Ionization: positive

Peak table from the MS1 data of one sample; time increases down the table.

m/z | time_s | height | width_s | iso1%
631.553 | 996 | 2.0e1 | 6 | -
589.517 | 996 | 1.8e1 | 6 | -
184.988 | 996 | 1.5e1 | 3 | -
533.444 | 996 | 1.3e1 | 5 | -
479.297 | 996 | 1.2e1 | 3 | -
607.563 | 997 | 3.5e1 | 6 | -
441.285 | 997 | 3.4e1 | 5 | -
646.577 | 997 | 3.3e1 | 4 | -
591.532 | 997 | 2.3e1 | 7 | -
471.307 | 997 | 2.1e1 | 4 | -
507.421 | 997 | 1.7e1 | 6 | -
652.530 | 997 | 1.2e1 | 4 | -
583.578 | 997 | 1.9e1 | 5 | -
518.436 | 997 | 1.5e1 | 4 | -
453.759 | 997 | 1.5e1 | 3 | -
497.465 | 997 | 1.4e1 | 8 | -
170.097 | 997 | 1.1e1 | 3 | -
648.606 | 998 | 3.6e1 | 6 | -
469.892 | 998 | 1.4e1 | 5 | -
141.001 | 998 | 1.1e1 | 5 | -
642.546 | 998 | 2.4e1 | 3 | -
649.585 | 998 | 2.2e1 | 5 | -
399.297 | 998 | 1.9e1 | 6 | -
422.316 | 998 | 1.3e1 | 5 | -
457.314 | 998 | 1.3e1 | 4 | -
543.412 | 998 | 1.1e1 | 4 | -
537.874 | 998 | 8.1e0 | 4 | -
536.484 | 999 | 3.7e1 | 9 | -
624.597 | 999 | 3.7e1 | 4 | -
633.568 | 999 | 2.7e1 | 5 | -
511.473 | 999 | 1.5e1 | 4 | -
147.938 | 999 | 1.1e1 | 4 | -
634.573 | 999 | 4.5e1 | 4 | -
618.569 | 999 | 4.5e1 | 5 | -
536.478 | 999 | 3.7e1 | 5 | -
593.549 | 999 | 3.6e1 | 3 | -
603.510 | 999 | 2.0e1 | 5 | -
692.644 | 999 | 1.8e1 | 4 | -
688.613 | 999 | 1.7e1 | 5 | -
716.656 | 999 | 1.4e1 | 5 | -
643.567 | 999 | 1.3e1 | 4 | -
584.584 | 999 | 1.3e1 | 4 | -
454.404 | 999 | 9.9e0 | 6 | -
673.819 | 999 | 9.1e0 | 5 | -
429.225 | 1000 | 2.2e1 | 5 | -
680.646 | 1000 | 1.5e1 | 5 | -
102.088 | 1000 | 1.5e1 | 4 | -
673.586 | 1000 | 1.0e1 | 3 | -
562.492 | 1000 | 3.5e1 | 3 | -
491.398 | 1000 | 9.1e0 | 4 | -
583.556 | 1001 | 2.6e1 | 7 | -
784.524 | 1001 | 2.5e1 | 3 | -
598.589 | 1001 | 1.6e1 | 6 | -
259.140 | 1001 | 1.2e1 | 7 | -
371.301 | 1001 | 4.0e1 | 3 | -
526.499 | 1001 | 3.7e1 | 16 | -
588.518 | 1001 | 3.0e1 | 12 | -
158.966 | 1001 | 2.9e1 | 20 | -
470.448 | 1001 | 1.5e1 | 5 | -
715.155 | 1001 | 1.2e1 | 3 | -
615.527 | 1001 | 1.2e1 | 3 | -
718.701 | 1001 | 9.9e0 | 5 | -
581.553 | 1002 | 3.7e1 | 5 | -
605.530 | 1002 | 2.7e1 | 4 | -
494.444 | 1002 | 2.1e1 | 6 | -
691.662 | 1002 | 9.5e0 | 4 | -
265.957 | 1002 | 4.7e1 | 7 | -
610.583 | 1002 | 3.5e1 | 6 | -
647.582 | 1002 | 2.4e1 | 3 | -
652.634 | 1002 | 1.9e1 | 2 | -
684.588 | 1002 | 1.7e1 | 7 | -
401.923 | 1002 | 1.4e1 | 4 | -
554.397 | 1002 | 1.4e1 | 4 | -
147.933 | 1002 | 1.1e1 | 4 | -
714.642 | 1002 | 9.3e0 | 5 | -
568.544 | 1003 | 4.7e1 | 6 | -
650.611 | 1003 | 3.7e1 | 5 | -
514.502 | 1003 | 1.5e1 | 4 | -
136.025 | 1003 | 1.4e1 | 17 | -
533.441 | 1003 | 1.2e1 | 6 | -
662.626 | 1003 | 3.4e1 | 10 | -
593.540 | 1003 | 3.3e1 | 4 | -
547.472 | 1003 | 1.0e1 | 4 | -
136.029 | 1003 | 9.1e0 | 5 | -
576.509 | 1004 | 4.7e1 | 13 | -
524.491 | 1004 | 4.1e1 | 9 | -
664.624 | 1004 | 3.7e1 | 3 | -
512.494 | 1004 | 2.4e1 | 4 | -
583.563 | 1004 | 2.4e1 | 5 | -
700.618 | 1004 | 1.9e1 | 5 | 38
503.411 | 1004 | 7.4e0 | 5 | -
660.609 | 1004 | 3.3e1 | 2 | 61
304.964 | 1004 | 2.3e1 | 5 | -
642.563 | 1004 | 2.3e1 | 7 | -
628.538 | 1004 | 2.1e1 | 7 | -
532.455 | 1004 | 1.8e1 | 4 | -
103.961 | 1004 | 1.8e1 | 6 | -
678.648 | 1004 | 1.8e1 | 6 | -
273.159 | 1005 | 3.9e1 | 6 | -
595.553 | 1005 | 2.7e1 | 5 | -
